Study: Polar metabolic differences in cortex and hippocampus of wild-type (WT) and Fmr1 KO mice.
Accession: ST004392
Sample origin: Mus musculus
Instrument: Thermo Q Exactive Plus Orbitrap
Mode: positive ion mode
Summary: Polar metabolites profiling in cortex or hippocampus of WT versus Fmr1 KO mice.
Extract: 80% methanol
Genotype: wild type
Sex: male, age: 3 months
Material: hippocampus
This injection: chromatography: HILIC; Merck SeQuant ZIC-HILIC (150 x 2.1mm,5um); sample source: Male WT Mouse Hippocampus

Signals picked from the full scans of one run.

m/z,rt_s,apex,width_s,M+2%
306.191,115,1.4e5,10,-
159.117,115,1.4e5,21,-
265.216,115,1.2e5,17,-
204.105,115,1.2e5,6,-
243.123,115,1.2e5,14,-
289.164,115,1.1e5,7,-
143.070,115,8.1e4,9,-
95.086,116,7.3e5,21,-
169.086,116,6.5e5,17,-
257.222,116,5.3e5,13,-
118.065,116,4.2e5,27,-
319.226,116,4.2e5,13,-
227.128,116,3.7e5,21,-
432.280,116,3.0e5,13,-
125.060,116,2.8e5,20,-
131.070,116,2.7e5,14,-
216.196,116,2.5e5,13,-
240.196,116,2.3e5,11,-
197.117,116,2.1e5,20,-
223.133,116,1.8e5,21,-
324.201,116,1.8e5,14,-
229.143,116,1.7e5,19,-
185.117,116,1.6e5,20,-
113.096,116,1.5e5,19,-
246.170,116,1.5e5,10,-
316.265,116,1.5e5,9,-
237.170,116,1.5e5,9,-
213.112,116,1.4e5,24,-
217.122,116,1.1e5,16,-
217.107,116,1.1e5,11,-
283.154,116,1.0e5,17,-
294.191,116,1.0e5,9,-
316.284,116,9.4e4,26,-
763.602,116,9.1e4,30,-
177.091,116,6.4e4,9,-
109.101,118,7.0e5,23,-
267.180,118,4.6e5,10,-
330.227,118,3.7e5,11,-
337.237,118,3.0e5,13,-
205.053,118,2.8e5,10,-
181.159,118,2.4e5,10,-
303.173,118,2.0e5,9,-
213.148,118,1.9e5,19,-
304.248,118,1.7e5,13,-
311.206,118,1.2e5,7,-
263.094,118,1.1e5,9,-
258.207,118,9.4e4,16,-
180.175,119,7.3e5,9,-
208.170,119,5.3e5,9,-
155.107,119,4.4e5,19,-
168.069,119,3.9e5,7,-
172.133,119,3.7e5,11,-
274.274,119,3.5e5,19,-
344.279,119,3.3e5,14,-
423.288,119,3.2e5,13,-
684.272,119,3.2e5,9,-
163.148,119,3.0e5,10,-
81.070,119,2.2e5,29,-
227.164,119,1.7e5,11,-
132.102,119,1.5e5,55,-
193.143,119,1.4e5,7,-
305.153,119,1.3e5,6,-
297.191,119,1.2e5,7,-
114.128,119,1.2e5,11,-
187.096,119,1.1e5,16,-
151.075,119,1.1e5,27,-
314.217,119,9.9e4,6,-
79.055,119,9.5e4,9,-
86.097,121,6.4e5,7,-
344.227,121,5.8e5,9,-
223.154,121,5.3e5,9,-
388.254,121,4.4e5,10,-
183.102,121,3.8e5,16,-
353.232,121,3.3e5,13,-
279.170,121,3.1e5,9,-
124.112,121,1.9e5,9,-
316.248,121,1.6e5,10,-
526.258,121,1.5e5,7,-
302.232,121,1.2e5,21,-
173.133,121,1.1e5,19,-
243.206,121,1.1e5,11,-
306.264,121,1.1e5,11,-
382.271,121,1.0e5,14,-
117.070,121,6.7e4,7,-
264.268,122,5.9e5,11,-
253.164,122,3.7e5,9,-
156.138,122,3.7e5,17,-
245.186,122,2.8e5,7,-
327.201,122,2.6e5,7,-
546.524,122,2.2e5,4,-
187.144,122,2.0e5,13,-
380.255,122,1.6e5,12,-
188.164,122,1.4e5,7,-
152.107,122,1.4e5,12,-
169.133,122,1.3e5,7,-
287.140,123,5.2e5,6,-
283.175,123,4.9e5,7,-
304.167,123,4.8e5,7,-
231.078,123,4.6e5,7,-
300.201,123,3.5e5,10,-
